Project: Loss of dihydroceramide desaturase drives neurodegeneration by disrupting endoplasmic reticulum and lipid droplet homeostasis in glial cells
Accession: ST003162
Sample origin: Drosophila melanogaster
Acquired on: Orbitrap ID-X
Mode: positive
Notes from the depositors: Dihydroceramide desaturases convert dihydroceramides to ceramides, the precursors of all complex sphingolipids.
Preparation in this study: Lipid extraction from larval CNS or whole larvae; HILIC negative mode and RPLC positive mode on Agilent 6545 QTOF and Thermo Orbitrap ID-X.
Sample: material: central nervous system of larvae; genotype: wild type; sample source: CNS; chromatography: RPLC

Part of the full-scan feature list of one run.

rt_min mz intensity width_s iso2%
3.41 685.392 1.1e6 2 -
3.42 396.899 1.0e6 3 -
3.42 374.917 9.2e5 5 -
3.42 669.418 8.1e5 2 -
3.42 726.845 7.3e5 3 -
3.42 704.863 3.6e5 3 -
3.45 625.392 1.7e6 3 8
3.45 650.474 1.0e6 3 -
3.45 642.369 9.6e5 3 -
3.45 581.811 4.5e5 2 -
3.47 620.437 1.2e8 3 8
3.47 648.468 1.4e7 3 -
3.47 641.366 2.9e6 3 -
3.47 603.410 6.0e5 3 -
3.47 690.515 5.0e5 3 -
3.47 647.448 3.4e5 3 -
3.49 604.442 2.3e7 5 7
3.49 581.366 3.0e6 2 5
3.49 559.384 1.5e6 5 -
3.49 646.489 7.1e5 5 -
3.49 603.422 5.1e5 2 -
3.49 632.473 4.1e5 4 -
3.49 576.389 4.0e5 3 -
3.50 597.340 3.0e6 5 4
3.50 560.388 4.8e5 5 -
3.52 576.410 1.3e8 5 7
3.52 532.384 7.9e7 5 6
3.52 572.863 8.3e5 157 -
3.52 528.899 4.6e5 10 -
3.55 515.358 1.0e6 5 6
3.57 560.416 2.0e7 5 7
3.57 537.340 2.1e6 5 8
3.57 553.314 1.5e6 5 5
3.57 581.811 6.9e5 2 -
3.57 602.463 6.3e5 3 -
3.63 488.358 7.0e7 3 5
3.63 516.389 3.4e7 2 5
3.63 471.332 4.8e6 2 4
3.63 493.313 3.8e6 2 5
3.63 558.436 1.5e6 2 8
3.63 509.288 1.4e6 2 5
3.63 544.421 8.1e5 2 8
3.63 572.452 4.1e5 3 7
3.63 708.489 3.9e5 2 -
3.65 528.899 4.7e5 82 -
3.68 444.332 2.4e7 5 4
3.68 427.306 4.4e6 4 4
3.70 405.847 6.0e5 1 -
3.70 581.811 5.8e5 4 -
3.70 472.363 2.4e7 4 4
3.70 449.287 1.2e6 3 -
3.70 514.410 1.0e6 4 7
3.70 500.395 5.3e5 4 6
3.74 428.337 1.0e7 6 4
3.74 400.306 6.5e6 5 3
3.74 383.279 2.5e6 5 2
3.74 405.261 5.2e5 6 3
3.74 456.368 4.9e5 6 4
3.74 271.154 3.7e5 5 -
3.75 470.384 1.0e6 5 -
3.77 356.280 1.4e6 5 2
3.78 384.311 1.9e6 5 3
3.82 640.393 3.8e5 10 -
3.91 581.811 6.9e5 2 -
3.91 284.331 6.5e5 8 2
3.91 326.378 3.9e5 6 4
4.09 400.342 4.6e5 8 -
4.52 426.358 5.1e5 8 4
4.55 454.293 3.7e5 6 4
5.61 358.368 2.7e6 7 3
5.81 312.363 4.4e5 10 -
6.02 618.379 1.1e6 7 10
6.02 576.332 5.5e5 7 8
6.02 531.274 3.4e5 7 7
6.03 632.395 4.0e5 7 11
6.12 428.374 7.5e5 9 3
6.12 581.811 6.5e5 3 -
6.12 531.408 3.5e5 2 -
6.12 576.411 9.9e5 2 -
6.12 620.437 9.7e5 2 -
6.12 532.385 9.5e5 2 -
6.12 664.463 7.7e5 2 -
6.12 488.358 7.5e5 2 -
6.12 444.332 4.1e5 2 -
6.12 472.363 3.4e5 2 -
6.67 482.324 3.7e5 6 4
6.71 504.390 3.6e5 6 5
6.94 682.363 1.2e7 3 9
6.94 654.332 7.4e6 3 8
6.94 724.410 5.2e6 3 10
6.94 738.426 4.3e6 3 11
6.94 637.305 3.5e6 3 7
6.94 710.395 1.1e6 3 10
6.94 680.348 1.1e6 3 -
7.59 714.605 5.7e5 5 10
7.59 732.616 4.8e5 4 11
7.73 440.410 2.8e6 8 5
10.03 352.935 8.4e5 9 -
10.03 765.602 5.3e5 6 11
10.03 760.647 4.1e5 6 14
